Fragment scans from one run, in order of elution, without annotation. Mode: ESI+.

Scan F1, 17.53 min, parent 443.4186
{"peaks": {"247.086": 40, "261.052": 84, "306.787": 100, "311.241": 41, "315.138": 74, "357.121": 97, "382.285": 69, "385.228": 80, "399.159": 53, "424.143": 48}}

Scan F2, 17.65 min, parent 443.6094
{"peaks": {"158.947": 47, "261.102": 73, "306.813": 96, "357.161": 100, "383.355": 66, "385.231": 83, "397.227": 51, "398.916": 83, "399.204": 49, "427.219": 59}}

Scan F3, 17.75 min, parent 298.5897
{"peaks": {"100.097": 33, "125.114": 21, "143.959": 75, "154.990": 19, "199.146": 54, "217.897": 100, "243.990": 57, "280.147": 83, "286.240": 8}}

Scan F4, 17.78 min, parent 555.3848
{"peaks": {"327.140": 41, "509.244": 36, "511.184": 42, "513.150": 58, "513.341": 45, "514.213": 38, "515.289": 46, "536.552": 41, "537.313": 100, "539.296": 77}}

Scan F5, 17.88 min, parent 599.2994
{"peaks": {"536.514": 29, "555.163": 48, "556.916": 26, "578.528": 28, "580.530": 69, "581.304": 100, "581.538": 45, "581.715": 27, "582.418": 38, "597.320": 35}}

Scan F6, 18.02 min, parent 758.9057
{"peaks": {"502.988": 43, "648.066": 48, "677.179": 42, "712.213": 46, "733.004": 100, "738.284": 49, "738.572": 72, "739.592": 65, "752.622": 52, "755.435": 56}}

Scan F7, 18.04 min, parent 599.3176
{"peaks": {"185.113": 15, "555.238": 21, "580.024": 19, "580.490": 100, "581.015": 27, "581.260": 28, "581.422": 16, "581.783": 28, "584.381": 21, "588.587": 18}}

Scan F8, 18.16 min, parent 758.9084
{"peaks": {"324.356": 39, "429.063": 64, "503.026": 39, "576.367": 44, "616.616": 57, "720.295": 46, "738.465": 100, "739.436": 89, "740.027": 42, "749.576": 54}}

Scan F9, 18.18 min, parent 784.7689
{"peaks": {"502.241": 53, "507.380": 48, "598.335": 54, "599.350": 60, "599.538": 67, "631.053": 50, "736.420": 95, "741.262": 100, "756.926": 49, "765.417": 94}}

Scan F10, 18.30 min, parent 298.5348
{"peaks": {"199.922": 100, "216.897": 32, "237.085": 26, "238.960": 23, "251.928": 25, "254.085": 24, "263.053": 28, "268.991": 47, "279.303": 31, "281.178": 40}}

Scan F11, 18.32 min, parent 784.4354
{"peaks": {"599.319": 58, "685.474": 61, "710.662": 84, "720.960": 61, "737.730": 100, "741.146": 59, "756.525": 57, "762.670": 59, "768.426": 82, "774.696": 60}}

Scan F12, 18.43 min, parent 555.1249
{"peaks": {"371.292": 36, "456.315": 44, "473.242": 83, "475.252": 69, "476.244": 46, "492.878": 56, "510.006": 50, "511.198": 100, "532.820": 42, "539.370": 45}}

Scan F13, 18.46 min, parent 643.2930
{"peaks": {"459.230": 35, "542.038": 39, "563.535": 44, "599.292": 100, "600.106": 38, "601.983": 38, "623.863": 34, "624.690": 42, "633.158": 34, "641.214": 86}}

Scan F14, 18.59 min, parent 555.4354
{"peaks": {"362.853": 71, "455.224": 67, "475.311": 62, "493.073": 100, "495.866": 55, "496.217": 69, "510.696": 66, "511.300": 92, "537.114": 48, "537.852": 52}}

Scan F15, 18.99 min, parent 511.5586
{"peaks": {"412.662": 52, "463.861": 58, "466.057": 53, "482.799": 53, "488.861": 100, "489.752": 63, "490.524": 48, "491.825": 65, "493.219": 52, "504.534": 53}}

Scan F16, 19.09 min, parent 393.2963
{"peaks": {"148.971": 16, "150.023": 13, "211.143": 16, "252.089": 13, "267.102": 19, "268.125": 100, "269.131": 45, "269.308": 14, "335.141": 15, "375.160": 20}}

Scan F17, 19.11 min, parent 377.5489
{"peaks": {"171.028": 29, "237.116": 30, "250.022": 31, "251.146": 77, "253.162": 51, "293.254": 100, "295.178": 28, "309.254": 37, "321.178": 30, "330.272": 28}}

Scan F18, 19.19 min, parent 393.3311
{"peaks": {"109.116": 12, "173.126": 12, "211.129": 29, "267.162": 42, "268.122": 100, "269.125": 46, "269.332": 11, "335.219": 22, "348.303": 17, "375.179": 15}}

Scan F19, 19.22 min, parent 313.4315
{"peaks": {"112.888": 61, "135.119": 66, "172.171": 75, "249.303": 64, "253.070": 58, "265.866": 46, "268.116": 100, "284.241": 79, "295.679": 59, "296.132": 48}}

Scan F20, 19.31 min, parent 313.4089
{"peaks": {"109.150": 93, "127.959": 59, "196.053": 31, "237.084": 40, "267.803": 100, "269.118": 44, "278.084": 42, "295.028": 64, "295.308": 93, "303.209": 40}}

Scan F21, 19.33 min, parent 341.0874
{"peaks": {"135.088": 63, "213.053": 100, "223.241": 81, "247.115": 78, "276.959": 83, "286.272": 57, "310.335": 44, "318.039": 43, "318.943": 72, "333.053": 45}}

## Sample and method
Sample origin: Fungi
MS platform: amaZon X
Preparation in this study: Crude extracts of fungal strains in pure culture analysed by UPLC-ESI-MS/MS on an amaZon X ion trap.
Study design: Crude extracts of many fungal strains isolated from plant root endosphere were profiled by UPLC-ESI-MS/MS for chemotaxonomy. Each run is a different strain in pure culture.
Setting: root endosphere isolate
Material: crude extract of pure fungal culture
Method: UPLC-ESI-MS/MS, amaZon X
Study: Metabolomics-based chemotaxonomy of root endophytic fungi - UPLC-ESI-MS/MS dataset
